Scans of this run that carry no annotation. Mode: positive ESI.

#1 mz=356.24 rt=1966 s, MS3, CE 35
199.1617 25
227.1257 100
243.2241 4
328.0360 7
338.3021 7

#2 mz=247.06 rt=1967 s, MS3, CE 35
147.8938 100
229.1321 12

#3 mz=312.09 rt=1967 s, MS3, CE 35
213.0110 100
267.1906 64

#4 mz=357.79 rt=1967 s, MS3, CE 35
226.0679 19
260.7346 10
274.6931 49
283.2666 69
292.2846 34
311.2559 17
325.2453 21
334.6505 9
340.3019 19
349.1460 100

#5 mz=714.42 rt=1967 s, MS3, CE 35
226.1348 18
264.0884 7
354.2983 100
361.2710 15
377.9966 10
471.4111 46
489.2299 27
565.5007 8
696.5330 11
697.4439 31

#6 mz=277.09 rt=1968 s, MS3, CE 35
166.0474 31
231.0765 100
259.1029 58

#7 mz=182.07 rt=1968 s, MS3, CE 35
135.9798 16
164.9575 100

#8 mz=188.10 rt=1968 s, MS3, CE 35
144.1231 9
146.0035 100

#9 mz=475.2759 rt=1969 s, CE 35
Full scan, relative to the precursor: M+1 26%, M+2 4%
213.0837 8
227.0861 15
231.1150 37
249.0407 42
356.2512 44
457.2343 100

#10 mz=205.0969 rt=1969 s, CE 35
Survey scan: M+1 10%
187.9971 100

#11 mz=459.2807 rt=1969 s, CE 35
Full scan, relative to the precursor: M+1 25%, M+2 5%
148.0673 6
213.0591 22
247.0337 100
267.1992 16
312.1033 56
441.2736 7

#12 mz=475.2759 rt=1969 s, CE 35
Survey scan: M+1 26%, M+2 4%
213.1358 9
227.0473 14
231.1224 47
232.1830 17
249.0540 51
250.1173 17
356.1481 38
357.1892 38
457.2744 91
458.2851 100

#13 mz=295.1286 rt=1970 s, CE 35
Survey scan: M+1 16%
182.0596 8
249.1780 3
277.0941 100

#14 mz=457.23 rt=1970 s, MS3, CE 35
198.9947 9
213.1149 100
227.0397 33
231.1210 72
344.2744 13
354.2624 5
356.2018 47
372.2873 12
439.2376 35

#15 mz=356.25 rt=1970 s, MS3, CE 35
199.0982 26
227.0092 100
328.1324 5
338.2737 6

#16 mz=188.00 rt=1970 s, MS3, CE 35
144.0442 10
145.9511 100
170.0729 4

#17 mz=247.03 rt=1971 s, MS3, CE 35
148.0268 100
229.0909 17

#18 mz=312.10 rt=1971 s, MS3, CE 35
213.1106 100
267.1781 62

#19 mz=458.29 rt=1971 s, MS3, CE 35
213.0681 100
214.0950 83
227.0533 30
228.0186 20
231.0561 61
232.1309 41
355.6015 16
357.2302 60
373.3887 15
440.3393 56

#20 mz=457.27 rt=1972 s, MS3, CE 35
186.9169 4
213.0151 100
227.1939 18
231.0651 66
239.3119 7
284.2211 8
344.2378 7
356.2355 33
372.2550 12
439.1781 22

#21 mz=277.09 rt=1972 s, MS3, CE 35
166.0946 28
231.0692 100
259.1035 61

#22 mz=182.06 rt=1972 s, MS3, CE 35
135.9690 15
164.9473 100

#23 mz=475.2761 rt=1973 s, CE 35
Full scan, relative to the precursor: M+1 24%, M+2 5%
213.0113 7
227.1268 14
231.0247 34
249.0399 33
356.2224 38
457.3179 100

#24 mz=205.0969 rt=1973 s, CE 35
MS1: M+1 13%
188.0145 100

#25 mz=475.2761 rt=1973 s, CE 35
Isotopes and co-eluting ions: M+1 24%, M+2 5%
213.0129 8
227.0528 9
231.0418 32
232.0742 16
249.0274 43
250.1355 15
356.2624 30
357.2709 31
457.2788 52
458.3187 100

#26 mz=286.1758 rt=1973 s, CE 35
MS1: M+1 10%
127.0403 22
154.9859 100
229.2005 5
239.9413 18
268.0624 50
269.2094 13

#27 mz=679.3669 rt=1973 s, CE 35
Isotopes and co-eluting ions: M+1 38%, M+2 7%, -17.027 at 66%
453.0988 22
460.4338 34
540.0841 21
579.4803 22
630.7625 21
660.3555 27
661.4090 35
662.3600 37
669.9835 100
670.7510 24

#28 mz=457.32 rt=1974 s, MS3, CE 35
199.0315 9
213.1038 100
227.0019 25
231.0474 53
344.1954 9
354.2898 5
356.2393 29
372.2578 12
439.3460 26

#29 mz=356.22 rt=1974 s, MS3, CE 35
199.1497 26
226.9923 100
243.2145 7
328.1516 12
338.2769 11

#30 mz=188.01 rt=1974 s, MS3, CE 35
144.0642 11
145.9725 100

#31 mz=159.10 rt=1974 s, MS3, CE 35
130.1848 74
141.9683 100

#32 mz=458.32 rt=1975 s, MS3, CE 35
213.0436 100
214.0472 76
227.2184 28
228.0559 27
231.0705 61
232.1214 47
345.1126 16
357.2830 32
373.2561 17
440.3580 71

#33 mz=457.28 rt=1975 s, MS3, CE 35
187.1060 8
213.1025 100
227.1494 30
231.2093 39
273.2210 14
300.3987 12
326.1513 8
354.4737 31
356.0249 20
439.0307 20

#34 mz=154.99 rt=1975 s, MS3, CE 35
69.9934 4
127.0092 100

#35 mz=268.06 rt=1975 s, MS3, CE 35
86.0378 4
155.0496 25
199.1014 7
239.8699 100

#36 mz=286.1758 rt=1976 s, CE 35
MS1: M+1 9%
126.9204 23
154.9363 100
229.1030 8
239.9889 22
268.0376 53
269.1206 11

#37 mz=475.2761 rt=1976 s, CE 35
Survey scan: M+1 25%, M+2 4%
213.1469 7
227.0456 9
231.0625 36
232.1190 14
249.0662 42
250.0674 15
356.1982 32
357.2543 30
457.2878 65
458.2754 100

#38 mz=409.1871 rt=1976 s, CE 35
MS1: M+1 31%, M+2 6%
216.9911 12
261.1131 24
311.2817 13
315.7963 13
373.2810 11
376.9937 15
391.4166 28
397.4552 14
399.9689 100
401.3072 24

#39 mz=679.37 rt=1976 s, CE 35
459.2584 46
460.3832 100
461.4379 83
533.4200 24
555.4534 17
630.9538 16
636.7434 17
661.3282 23
662.2117 21
670.0666 27

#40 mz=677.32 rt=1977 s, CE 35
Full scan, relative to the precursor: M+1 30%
459.3740 100
513.2952 3
531.3263 14
659.3598 5

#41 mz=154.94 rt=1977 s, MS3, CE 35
69.9407 4
126.8818 100

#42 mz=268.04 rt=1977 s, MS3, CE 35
85.9778 5
154.9928 24
199.1609 4
239.9181 100
240.5535 4

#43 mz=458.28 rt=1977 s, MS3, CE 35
213.0409 100
214.1781 72
226.9661 35
228.0450 36
231.0726 56
232.0737 44
345.1563 30
357.1461 43
372.1635 21
440.2755 64

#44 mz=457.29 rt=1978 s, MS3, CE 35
184.9351 7
212.9991 100
227.1971 47
231.0168 45
300.2723 6
328.3914 8
344.2758 17
356.0980 21
358.2099 12
439.3243 43

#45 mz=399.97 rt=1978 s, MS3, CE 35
217.1555 26
376.8983 100
390.8628 42

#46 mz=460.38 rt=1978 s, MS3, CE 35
242.9239 17
286.2082 12
295.1545 36
296.1840 48
313.1850 40
314.2244 100
315.1264 13
425.2786 17
442.3973 51
443.1900 33

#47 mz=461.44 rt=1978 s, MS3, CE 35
287.2260 54
295.1804 25
296.4801 93
297.2311 58
313.2080 36
314.1938 92
315.0623 53
408.1896 35
443.2010 100
444.3640 94

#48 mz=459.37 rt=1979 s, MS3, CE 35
224.1162 6
242.0893 8
267.1387 9
285.2076 12
295.1223 47
313.1298 100
406.0115 7
423.3128 8
441.3128 38
442.3044 18

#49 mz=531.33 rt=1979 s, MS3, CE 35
359.2000 7
371.1601 3
384.2957 4
414.4786 4
485.3980 4
495.3073 13
496.3344 14
503.2386 16
513.3566 100

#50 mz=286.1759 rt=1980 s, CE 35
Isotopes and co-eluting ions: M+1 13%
126.9976 22
132.0900 3
154.9213 100
229.1195 6
239.8926 19
268.0334 54
269.1964 12

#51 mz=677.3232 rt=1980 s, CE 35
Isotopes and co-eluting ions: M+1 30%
459.2875 100
513.3605 3
531.2778 12
659.3502 5

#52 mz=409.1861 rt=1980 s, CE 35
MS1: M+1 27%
181.9700 24
211.2021 21
247.9271 37
278.1257 20
310.2669 33
347.2952 26
351.2272 100
357.3751 22
364.3613 24
371.2763 24

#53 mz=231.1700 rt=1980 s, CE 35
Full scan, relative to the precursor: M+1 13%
71.9230 100
131.9625 76
185.0983 86
203.2368 4
213.0053 87
214.0200 8

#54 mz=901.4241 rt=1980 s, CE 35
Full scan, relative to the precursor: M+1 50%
385.2734 15
517.3438 7
695.3414 18
696.3766 19
713.3121 21
777.3465 11
794.4272 43
795.3227 100
812.5079 38
883.4269 24

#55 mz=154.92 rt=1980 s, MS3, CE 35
69.9194 6
126.9631 100

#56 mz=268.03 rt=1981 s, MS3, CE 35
85.9861 4
154.9893 18
199.1003 3
211.1773 3
239.8895 100

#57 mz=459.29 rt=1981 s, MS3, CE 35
242.1667 11
285.0978 14
295.1313 50
313.1259 100
406.3047 6
411.2336 6
423.3407 8
424.2286 6
441.2715 32
442.2800 17

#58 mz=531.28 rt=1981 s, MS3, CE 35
359.1439 6
384.2215 4
456.1631 4
468.3666 3
485.2888 5
495.4131 9
496.2144 5
503.4120 9
513.3936 100

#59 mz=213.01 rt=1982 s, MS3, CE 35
167.2799 11
185.1136 100

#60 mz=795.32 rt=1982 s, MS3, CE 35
620.4342 31
647.3515 15
648.4031 61
666.4461 18
696.4127 30
749.4415 21
750.5061 16
767.4051 30
776.4629 25
777.3165 100

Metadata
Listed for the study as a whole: food metagenome, blank sample
MS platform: LTQ-FT (Thermo Fisher Scientific)
This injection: organism: food metagenome; food: Natto
Dataset: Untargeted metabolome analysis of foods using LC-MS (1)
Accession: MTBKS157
